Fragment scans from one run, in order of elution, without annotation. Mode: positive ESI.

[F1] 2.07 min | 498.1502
Mz: [85.029, 115.041, 153.056, 154.058, 169.052, 180.028, 181.061, 185.082, 187.105, 189.008, 209.080, 211.110, 213.012, 215.105, 223.013, 227.092, 229.066, 249.064, 251.126, 259.064, 267.052, 268.120, 275.072, 278.085, 279.067, 289.087, 294.087, 299.124, 317.131, 331.069, 347.132, 348.152, 370.127, 406.117, 443.069, 498.152]
i: [8, 13, 26, 5, 4, 5, 5, 100, 9, 5, 16, 4, 5, 5, 5, 6, 4, 4, 5, 9, 8, 7, 4, 5, 5, 5, 4, 7, 4, 5, 10, 5, 5, 8, 5, 42]

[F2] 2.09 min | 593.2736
Mz: [81.065, 139.039, 154.047, 161.070, 163.079, 179.007, 210.003, 213.010, 213.839, 224.073, 239.062, 248.137, 251.126, 252.132, 255.108, 278.110, 281.138, 283.147, 306.022, 335.139, 337.105, 338.109, 339.869, 357.700, 365.133, 366.134, 371.070, 389.098, 412.120, 442.756, 446.112, 455.354, 459.759, 496.070, 530.112, 591.288]
i: [6, 6, 6, 6, 9, 10, 6, 6, 7, 7, 6, 10, 100, 20, 6, 15, 14, 6, 6, 6, 46, 9, 6, 9, 20, 9, 7, 6, 6, 7, 7, 6, 8, 6, 7, 7]

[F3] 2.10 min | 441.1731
Mz: [97.026, 123.042, 134.044, 137.067, 141.109, 153.057, 165.056, 173.044, 173.960, 179.000, 197.012, 203.022, 203.968, 204.074, 233.074, 239.068, 250.122, 257.066, 284.097, 285.177, 291.059, 298.127, 303.092, 332.944, 337.115, 340.089, 344.078, 348.082, 357.010, 362.159, 402.870, 417.083, 422.095, 426.233, 428.059, 441.171]
i: [5, 5, 7, 6, 6, 5, 5, 7, 5, 9, 9, 5, 5, 5, 7, 5, 6, 7, 6, 6, 5, 9, 6, 9, 6, 5, 5, 6, 8, 7, 6, 6, 6, 7, 5, 100]

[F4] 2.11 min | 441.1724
Mz: [130.068, 149.058, 166.045, 175.888, 185.086, 215.060, 233.083, 237.112, 239.068, 258.100, 265.046, 267.108, 270.942, 273.058, 281.132, 284.833, 292.139, 299.071, 300.171, 316.114, 321.110, 324.106, 333.015, 334.094, 340.098, 348.992, 359.159, 365.143, 371.426, 389.102, 389.697, 395.952, 422.148, 424.114, 427.113, 441.173]
i: [9, 12, 5, 5, 5, 6, 12, 7, 6, 7, 6, 5, 6, 7, 5, 7, 8, 6, 6, 7, 7, 8, 8, 6, 9, 5, 5, 7, 7, 5, 5, 9, 6, 5, 5, 100]

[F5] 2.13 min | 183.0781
Mz: [81.056, 90.946, 93.046, 95.049, 97.104, 97.970, 113.960, 115.978, 121.057, 123.079, 125.023, 131.039, 131.967, 141.956, 145.017, 151.053, 159.971, 160.975, 161.066, 165.085, 167.110, 177.979, 179.964, 183.076]
i: [6, 5, 5, 5, 5, 14, 9, 6, 5, 4, 3, 5, 6, 9, 5, 5, 17, 5, 11, 11, 8, 13, 4, 100]

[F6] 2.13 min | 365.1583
Mz: [85.062, 86.095, 117.999, 125.092, 153.056, 159.087, 170.976, 172.954, 189.074, 194.105, 220.056, 221.130, 225.086, 234.059, 241.001, 241.163, 254.081, 265.959, 280.077, 287.086, 289.053, 299.100, 305.161, 317.015, 317.092, 320.068, 329.383, 334.104, 339.132, 343.076, 346.257, 347.037, 349.154, 352.019, 357.004, 363.163]
i: [10, 10, 9, 8, 12, 11, 14, 9, 12, 11, 10, 14, 9, 11, 19, 11, 12, 11, 11, 15, 11, 11, 18, 10, 9, 9, 11, 19, 10, 9, 10, 10, 10, 14, 12, 100]

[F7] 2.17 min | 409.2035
Mz: [108.094, 165.123, 174.079, 175.034, 179.119, 181.062, 191.065, 197.112, 215.077, 216.036, 225.090, 249.118, 251.133, 252.137, 280.918, 287.047, 293.124, 293.150, 301.112, 304.869, 313.159, 334.100, 335.102, 338.207, 356.228, 361.259, 365.130, 373.122, 388.949, 391.135, 391.189, 392.149, 392.197, 407.099, 407.123, 409.203]
i: [6, 4, 5, 4, 4, 4, 4, 4, 4, 3, 5, 5, 4, 3, 3, 3, 4, 3, 6, 3, 5, 4, 6, 3, 3, 3, 3, 4, 6, 3, 21, 3, 7, 3, 3, 100]

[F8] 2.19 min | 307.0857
Mz: [84.080, 120.046, 123.077, 124.088, 125.085, 130.980, 147.080, 148.050, 149.042, 155.026, 162.142, 162.796, 174.130, 179.063, 184.011, 186.031, 197.017, 204.045, 205.049, 207.060, 217.043, 218.104, 221.008, 227.097, 231.117, 235.092, 239.964, 241.107, 242.112, 249.065, 250.947, 299.131, 304.047, 305.131, 305.200, 307.089]
i: [6, 4, 9, 9, 4, 5, 7, 5, 6, 5, 7, 5, 4, 6, 10, 8, 8, 18, 7, 5, 4, 6, 4, 4, 4, 4, 4, 7, 4, 6, 4, 6, 5, 4, 5, 100]

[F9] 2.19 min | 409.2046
Mz: [97.026, 123.004, 127.036, 136.927, 140.049, 140.998, 142.991, 150.069, 181.085, 188.126, 202.014, 207.056, 209.073, 238.059, 251.104, 261.117, 271.045, 276.096, 282.103, 291.109, 296.097, 298.122, 301.074, 309.029, 309.065, 321.121, 337.207, 343.283, 357.196, 365.659, 381.037, 391.100, 391.193, 392.192, 407.185, 409.204]
i: [4, 4, 4, 3, 4, 4, 3, 4, 4, 3, 4, 4, 3, 4, 5, 4, 3, 3, 4, 3, 5, 4, 3, 3, 4, 4, 3, 4, 3, 4, 5, 5, 30, 7, 16, 100]

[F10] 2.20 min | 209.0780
Mz: [79.976, 84.079, 105.033, 106.039, 110.058, 111.004, 133.051, 137.084, 138.078, 149.061, 150.081, 151.065, 151.100, 153.092, 160.965, 161.989, 164.094, 164.119, 165.102, 166.123, 167.106, 167.152, 176.069, 178.108, 181.010, 193.079, 193.108, 193.132, 195.099, 198.112, 201.036, 205.040, 209.078]
i: [3, 2, 8, 4, 2, 2, 2, 5, 3, 8, 3, 1, 2, 4, 1, 1, 19, 2, 2, 2, 2, 2, 2, 5, 2, 3, 3, 9, 2, 2, 2, 2, 100]

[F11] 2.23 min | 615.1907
Mz: [165.047, 301.071, 317.040, 337.106, 338.105, 339.115]
i: [2, 16, 2, 100, 19, 2]

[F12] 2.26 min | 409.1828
Mz: [84.078, 93.065, 133.083, 149.060, 151.107, 159.075, 165.106, 187.072, 215.032, 223.098, 227.091, 233.084, 234.905, 242.154, 249.047, 257.104, 268.077, 276.071, 297.065, 302.364, 303.058, 305.091, 309.053, 322.085, 330.028, 339.214, 343.003, 343.665, 348.107, 361.072, 362.107, 385.125, 389.062, 399.111, 407.179, 409.188]
i: [7, 6, 7, 15, 9, 7, 10, 6, 8, 6, 6, 7, 10, 6, 8, 6, 7, 7, 6, 9, 6, 12, 6, 9, 9, 6, 8, 7, 9, 10, 7, 8, 6, 6, 18, 100]

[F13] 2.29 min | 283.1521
Mz: [99.044, 105.034, 111.079, 113.961, 127.149, 129.087, 137.059, 139.074, 144.050, 149.129, 157.087, 162.068, 178.947, 180.118, 190.967, 192.095, 195.078, 196.038, 197.084, 203.149, 209.125, 217.097, 223.138, 226.018, 227.066, 238.064, 242.044, 249.048, 265.140, 267.200, 271.049, 281.129, 281.185, 283.150]
i: [4, 8, 4, 4, 3, 3, 3, 4, 4, 4, 5, 4, 2, 5, 3, 3, 4, 3, 4, 3, 4, 3, 4, 3, 3, 4, 3, 2, 6, 3, 3, 4, 5, 100]

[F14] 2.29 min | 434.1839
Mz: [123.044, 132.080, 149.065, 151.032, 163.021, 163.043, 167.071, 181.051, 193.050, 194.126, 206.115, 213.103, 225.110, 233.169, 237.102, 250.057, 266.989, 272.196, 285.081, 300.062, 303.088, 304.085, 316.007, 317.109, 319.138, 329.108, 357.236, 368.097, 373.226, 391.093, 397.025, 412.005, 417.152, 417.202, 426.051, 432.219]
i: [7, 5, 5, 15, 5, 5, 6, 5, 4, 5, 4, 4, 8, 5, 4, 5, 5, 5, 10, 4, 100, 8, 4, 6, 5, 6, 5, 5, 5, 4, 6, 4, 7, 5, 5, 4]

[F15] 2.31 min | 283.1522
Mz: [115.067, 123.110, 124.110, 144.077, 145.100, 146.957, 148.080, 149.071, 150.066, 151.038, 154.945, 164.044, 177.059, 187.061, 202.135, 206.050, 215.013, 217.058, 221.093, 225.093, 230.071, 230.094, 230.136, 247.124, 247.243, 254.916, 255.062, 258.910, 259.087, 261.042, 264.132, 265.136, 266.149, 281.077, 281.143, 283.151]
i: [3, 2, 3, 4, 5, 2, 3, 2, 2, 2, 3, 3, 2, 3, 3, 3, 4, 3, 3, 3, 3, 3, 2, 2, 3, 3, 4, 2, 4, 2, 3, 8, 2, 4, 7, 100]

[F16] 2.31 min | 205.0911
Mz: [105.034, 151.115, 161.069, 165.033, 176.024, 179.145, 181.041, 183.015, 188.103, 195.036, 201.045, 205.091]
i: [22, 5, 15, 5, 7, 4, 9, 4, 3, 3, 3, 100]

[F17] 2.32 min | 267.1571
Mz: [105.038, 117.035, 122.072, 135.044, 136.108, 138.006, 139.041, 145.064, 151.073, 159.005, 159.087, 162.108, 169.076, 170.073, 173.065, 178.043, 178.088, 187.079, 188.077, 188.996, 189.094, 191.141, 193.083, 197.017, 205.902, 219.099, 221.066, 232.139, 245.939, 248.137, 249.110, 250.048, 250.090, 250.116, 251.125, 267.158]
i: [4, 6, 5, 3, 3, 3, 4, 3, 4, 6, 6, 5, 6, 5, 5, 5, 5, 6, 4, 3, 5, 4, 8, 3, 3, 6, 3, 5, 4, 3, 34, 6, 3, 4, 4, 100]

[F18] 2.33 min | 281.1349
Mz: [77.042, 92.051, 95.086, 105.032, 108.044, 137.096, 142.027, 156.015, 175.063, 187.109, 196.978, 197.990, 200.052, 204.060, 207.041, 215.023, 225.077, 231.074, 235.048, 240.078, 258.916, 260.847, 261.223, 263.133, 265.141, 276.990, 279.083, 281.135]
i: [5, 3, 4, 10, 5, 8, 7, 5, 5, 3, 4, 7, 4, 5, 7, 4, 4, 6, 4, 5, 6, 4, 3, 4, 4, 3, 6, 100]

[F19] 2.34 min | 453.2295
Mz: [86.098, 105.035, 149.055, 165.071, 197.012, 207.021, 239.122, 240.026, 242.998, 247.108, 253.085, 259.089, 267.120, 279.071, 279.976, 281.068, 301.171, 305.084, 319.166, 322.165, 323.194, 332.184, 334.094, 335.181, 339.230, 342.078, 373.167, 395.002, 423.130, 435.221, 436.226, 437.224, 450.934, 451.076, 451.216, 453.230]
i: [12, 10, 12, 7, 9, 7, 7, 7, 14, 7, 7, 7, 7, 7, 8, 9, 8, 8, 7, 7, 7, 7, 8, 7, 7, 7, 9, 7, 7, 69, 12, 9, 9, 8, 14, 100]

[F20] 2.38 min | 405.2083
Mz: [149.055, 153.052, 163.076, 165.084, 167.076, 169.072, 171.060, 177.053, 190.100, 195.127, 199.090, 213.058, 219.013, 223.094, 233.929, 234.133, 238.072, 242.932, 267.058, 269.080, 310.084, 311.094, 316.186, 319.106, 322.370, 334.093, 347.163, 348.166, 357.099, 379.034, 385.146, 387.178, 393.093, 402.659, 403.131, 405.209]
i: [8, 5, 16, 6, 13, 6, 7, 5, 6, 6, 5, 5, 5, 5, 8, 8, 5, 10, 6, 12, 5, 5, 5, 5, 6, 10, 10, 20, 5, 6, 6, 6, 5, 5, 5, 100]

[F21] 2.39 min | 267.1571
Mz: [105.032, 123.078, 128.061, 141.979, 146.040, 147.078, 150.051, 165.069, 167.072, 170.971, 178.084, 182.029, 193.132, 197.014, 198.952, 200.041, 204.056, 205.051, 220.099, 224.929, 225.066, 232.001, 248.089, 249.117, 249.149, 251.128, 255.044, 257.072, 265.134, 267.156]
i: [3, 3, 3, 2, 3, 3, 2, 2, 2, 3, 3, 2, 3, 2, 2, 3, 2, 3, 2, 2, 4, 3, 3, 10, 4, 2, 3, 3, 3, 100]

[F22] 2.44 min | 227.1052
Mz: [83.086, 95.085, 98.059, 99.044, 102.970, 117.938, 124.084, 126.046, 127.072, 133.101, 133.946, 133.973, 139.052, 145.018, 149.004, 149.059, 149.132, 150.986, 153.097, 163.032, 163.940, 165.079, 167.101, 173.981, 181.041, 183.080, 189.036, 193.125, 194.978, 195.067, 202.985, 205.095, 207.057, 209.156, 225.064, 227.104]
i: [9, 17, 7, 7, 9, 9, 10, 9, 13, 11, 9, 10, 10, 11, 8, 19, 7, 11, 9, 9, 14, 7, 8, 8, 11, 20, 7, 9, 7, 7, 10, 9, 8, 21, 11, 100]

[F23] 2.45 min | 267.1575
Mz: [95.051, 99.045, 105.045, 125.095, 149.093, 153.023, 163.070, 169.052, 171.092, 173.124, 175.096, 178.981, 184.009, 185.064, 188.085, 197.015, 201.985, 209.123, 221.148, 223.052, 226.118, 239.000, 239.085, 249.110, 249.150, 250.114, 250.153, 251.000, 254.079, 256.025, 256.941, 259.104, 260.858, 264.078, 265.144, 267.157]
i: [3, 2, 3, 2, 3, 2, 2, 2, 4, 2, 2, 2, 2, 2, 2, 2, 2, 2, 3, 2, 2, 2, 2, 3, 7, 2, 2, 3, 4, 2, 2, 3, 2, 2, 2, 100]

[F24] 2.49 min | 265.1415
Mz: [105.033, 117.069, 127.072, 129.067, 137.096, 146.050, 153.066, 179.006, 181.084, 195.045, 197.008, 199.029, 204.045, 204.072, 207.100, 208.098, 209.114, 210.117, 211.097, 214.025, 215.059, 221.968, 223.090, 229.085, 231.049, 231.120, 232.063, 247.088, 249.049, 249.077, 249.115, 249.145, 254.984, 256.092, 257.098, 265.143]
i: [29, 5, 3, 4, 4, 8, 5, 5, 4, 6, 8, 5, 4, 3, 85, 15, 6, 5, 5, 8, 5, 5, 5, 4, 3, 4, 4, 4, 5, 4, 4, 9, 5, 5, 5, 100]

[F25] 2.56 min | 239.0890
Mz: [105.033, 123.983, 145.065, 145.086, 147.082, 151.064, 152.076, 163.076, 166.130, 168.009, 173.045, 174.082, 177.127, 178.098, 182.044, 199.134, 205.081, 207.060, 217.075, 218.076, 220.108, 222.112, 223.066, 230.037, 235.085, 236.086, 237.115, 239.091]
i: [4, 3, 2, 2, 2, 2, 2, 7, 1, 2, 4, 2, 2, 2, 2, 2, 2, 2, 2, 2, 2, 2, 2, 2, 3, 3, 3, 100]

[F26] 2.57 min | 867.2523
Mz: [156.012, 157.014, 193.090, 219.102, 225.059, 249.113, 257.034, 267.124, 273.260, 284.981, 285.022, 286.025, 287.015, 288.027, 294.308, 298.250, 319.082, 399.211, 429.995, 444.131, 455.137, 467.114, 484.708, 495.156, 503.311, 520.084, 541.213, 557.166, 558.155, 581.203, 605.230, 609.308, 620.191, 622.216, 623.202, 865.245]
i: [49, 5, 3, 4, 3, 13, 3, 12, 3, 8, 100, 7, 29, 5, 3, 5, 4, 5, 3, 3, 6, 3, 3, 3, 4, 4, 4, 5, 4, 3, 8, 3, 3, 4, 3, 4]

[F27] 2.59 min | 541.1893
Mz: [89.061, 159.099, 173.095, 177.053, 181.044, 199.761, 219.054, 240.128, 249.107, 255.046, 255.099, 272.091, 276.015, 278.978, 285.026, 325.158, 337.105, 338.107, 342.096, 348.058, 359.067, 370.053, 371.137, 397.138, 409.156, 416.110, 423.139, 454.254, 479.197, 512.125, 523.281, 533.267, 537.233, 539.177, 539.261, 541.190]
i: [10, 7, 7, 7, 15, 9, 7, 6, 9, 6, 9, 6, 7, 6, 6, 6, 35, 8, 8, 7, 7, 6, 7, 6, 7, 6, 9, 7, 13, 7, 13, 9, 6, 6, 11, 100]

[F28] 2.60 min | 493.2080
Mz: [133.063, 151.041, 161.059, 181.050, 203.060, 205.052, 211.072, 223.144, 227.101, 234.099, 235.081, 236.092, 249.079, 251.076, 251.119, 253.093, 267.162, 277.124, 281.133, 285.143, 295.136, 313.143, 316.061, 326.119, 337.056, 337.104, 359.062, 380.163, 390.119, 412.673, 420.994, 435.226, 436.221, 449.208, 479.144, 491.225]
i: [17, 34, 16, 42, 25, 14, 21, 20, 14, 16, 17, 14, 21, 18, 41, 17, 56, 26, 17, 14, 40, 25, 16, 18, 14, 27, 16, 16, 16, 16, 16, 100, 16, 18, 14, 15]

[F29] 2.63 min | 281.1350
Mz: [85.027, 86.096, 105.037, 110.059, 110.976, 118.083, 123.036, 125.133, 139.119, 141.055, 165.091, 166.092, 173.024, 181.066, 181.091, 193.001, 193.901, 195.024, 205.070, 206.994, 208.153, 221.115, 224.101, 225.187, 235.074, 235.114, 236.121, 247.076, 247.138, 249.984, 263.079, 263.205, 265.105, 266.852, 270.121, 281.136]
i: [10, 11, 6, 6, 7, 9, 7, 10, 7, 7, 7, 7, 7, 6, 15, 9, 9, 10, 10, 7, 7, 7, 7, 7, 8, 9, 7, 12, 8, 6, 6, 7, 7, 8, 7, 100]

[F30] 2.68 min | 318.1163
Mz: [81.033, 85.030, 105.031, 106.034, 107.039, 129.074, 147.067, 149.012, 149.062, 150.063, 151.055, 155.108, 167.068, 176.040, 183.045, 189.004, 214.079, 228.065, 243.085, 246.053, 249.112, 254.182, 258.089, 263.170, 271.062, 276.091, 279.112, 281.208, 284.137, 285.096, 301.167, 305.097, 309.117, 312.091, 313.952, 318.115]
i: [8, 20, 16, 11, 10, 10, 11, 13, 100, 74, 17, 10, 16, 9, 12, 12, 11, 10, 15, 11, 30, 13, 14, 10, 9, 9, 9, 9, 10, 13, 14, 19, 10, 10, 9, 32]

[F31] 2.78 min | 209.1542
Mz: [84.960, 94.879, 99.038, 99.080, 105.037, 123.070, 124.078, 125.976, 127.119, 128.060, 133.106, 137.089, 139.041, 147.050, 149.059, 149.135, 150.063, 150.136, 151.109, 163.103, 165.099, 167.105, 167.139, 168.142, 169.071, 171.001, 173.135, 175.117, 177.055, 189.046, 191.069, 191.143, 197.023, 198.074, 199.049, 209.156]
i: [6, 8, 9, 15, 11, 12, 6, 8, 7, 10, 15, 6, 8, 8, 38, 9, 8, 7, 35, 9, 5, 7, 8, 6, 14, 7, 7, 5, 5, 9, 7, 21, 9, 8, 9, 100]

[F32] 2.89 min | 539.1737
Mz: [128.073, 131.107, 141.072, 154.947, 170.078, 178.064, 182.084, 219.119, 223.135, 231.094, 233.073, 267.144, 268.156, 281.119, 285.067, 291.123, 293.131, 297.119, 307.117, 307.155, 329.086, 337.105, 338.105, 367.174, 383.129, 387.092, 430.148, 441.119, 460.174, 478.173, 479.155, 481.149, 524.294, 533.216, 537.650, 539.175]
i: [5, 6, 5, 7, 5, 8, 6, 6, 5, 6, 7, 6, 5, 7, 9, 7, 9, 5, 5, 6, 16, 20, 6, 7, 5, 6, 6, 5, 6, 8, 7, 6, 7, 5, 6, 100]

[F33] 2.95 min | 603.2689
Mz: [181.050, 209.046, 227.060, 245.070, 246.074, 263.080, 264.080, 281.093, 415.164, 416.167, 417.168, 433.174]
i: [3, 3, 14, 32, 2, 35, 2, 3, 100, 21, 4, 6]

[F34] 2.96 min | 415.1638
Mz: [113.094, 133.079, 134.035, 141.079, 145.063, 157.073, 163.038, 167.085, 169.125, 173.053, 189.043, 201.027, 205.086, 207.099, 207.134, 209.050, 211.083, 215.059, 225.109, 227.060, 228.070, 235.099, 245.070, 246.074, 263.081, 264.082, 265.091, 278.090, 279.062, 281.090, 323.166, 342.197, 384.027, 413.192, 413.251, 415.163]
i: [4, 2, 2, 2, 4, 2, 4, 2, 2, 2, 6, 2, 5, 2, 3, 5, 2, 3, 6, 23, 4, 3, 52, 5, 62, 5, 3, 2, 2, 5, 3, 2, 2, 4, 2, 100]

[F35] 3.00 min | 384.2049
Mz: [87.042, 89.060, 97.062, 137.093, 144.077, 145.025, 148.076, 149.062, 177.108, 188.823, 189.102, 193.090, 199.105, 210.117, 214.116, 215.032, 217.101, 232.125, 234.116, 258.138, 259.142, 265.103, 270.154, 276.149, 281.102, 295.090, 313.100, 333.158, 339.994, 351.195, 373.216, 374.219, 379.155, 381.699, 382.195, 384.205]
i: [2, 3, 2, 3, 2, 2, 2, 3, 4, 2, 2, 2, 3, 4, 2, 2, 2, 2, 2, 4, 2, 3, 2, 2, 1, 1, 1, 2, 2, 2, 1, 2, 1, 4, 7, 100]

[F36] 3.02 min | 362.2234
Mz: [80.054, 89.059, 102.067, 124.081, 131.080, 133.084, 135.057, 155.100, 159.989, 163.076, 163.146, 164.082, 167.075, 173.081, 177.117, 178.091, 181.124, 185.048, 185.107, 189.117, 199.128, 204.187, 219.072, 221.136, 222.141, 241.088, 267.123, 277.086, 287.088, 289.138, 325.065, 327.203, 342.219, 343.055, 343.159, 360.238]
i: [33, 38, 22, 23, 11, 50, 13, 11, 15, 100, 11, 49, 11, 15, 30, 14, 16, 11, 11, 16, 12, 11, 12, 11, 11, 16, 11, 13, 11, 12, 16, 18, 13, 12, 14, 12]

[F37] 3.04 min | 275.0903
Mz: [105.037, 107.049, 123.115, 127.040, 127.973, 137.151, 154.942, 155.081, 169.053, 170.056, 181.048, 192.098, 193.062, 195.086, 198.932, 200.110, 203.085, 214.089, 215.028, 223.060, 229.137, 233.073, 257.084, 263.083, 267.052, 273.093, 275.087]
i: [9, 100, 6, 8, 5, 8, 8, 9, 18, 12, 6, 7, 6, 6, 7, 7, 6, 7, 10, 8, 9, 8, 7, 6, 5, 5, 61]

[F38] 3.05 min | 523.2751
Mz: [89.060, 145.016, 149.035, 151.078, 191.007, 199.103, 205.102, 213.111, 219.091, 263.884, 265.148, 269.109, 285.063, 290.979, 298.086, 307.676, 319.073, 319.217, 331.188, 334.093, 337.106, 378.169, 421.153, 431.115, 435.228, 438.165, 439.160, 451.045, 498.977, 507.175, 520.265, 520.733, 520.771, 521.218, 521.269, 523.274]
i: [15, 9, 7, 8, 6, 6, 8, 6, 6, 7, 7, 7, 6, 8, 7, 7, 6, 6, 7, 6, 19, 8, 7, 12, 8, 7, 6, 6, 7, 8, 13, 6, 11, 8, 8, 100]

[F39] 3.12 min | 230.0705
Mz: [77.038, 95.049, 105.034, 106.037, 117.002, 145.019, 149.060, 150.063, 151.065, 160.992, 163.029, 179.001, 180.004, 181.039, 197.011, 198.014, 199.049, 207.054, 212.101, 213.102, 215.023, 216.026, 217.024, 225.064, 230.071]
i: [2, 1, 55, 7, 2, 3, 13, 10, 2, 6, 9, 10, 1, 7, 17, 2, 1, 5, 2, 1, 30, 3, 1, 7, 100]

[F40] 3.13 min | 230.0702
Mz: [77.038, 95.048, 105.033, 106.036, 117.001, 119.002, 145.017, 149.059, 150.064, 160.991, 163.027, 179.001, 181.038, 197.012, 198.018, 207.056, 212.102, 215.023, 216.025, 225.065, 230.070]
i: [4, 1, 57, 5, 2, 2, 3, 15, 11, 7, 8, 16, 4, 22, 2, 6, 3, 31, 4, 5, 100]

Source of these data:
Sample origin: Homo sapiens
MS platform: maXis
Run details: material: feces
Data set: Danone fermentation study
Accession: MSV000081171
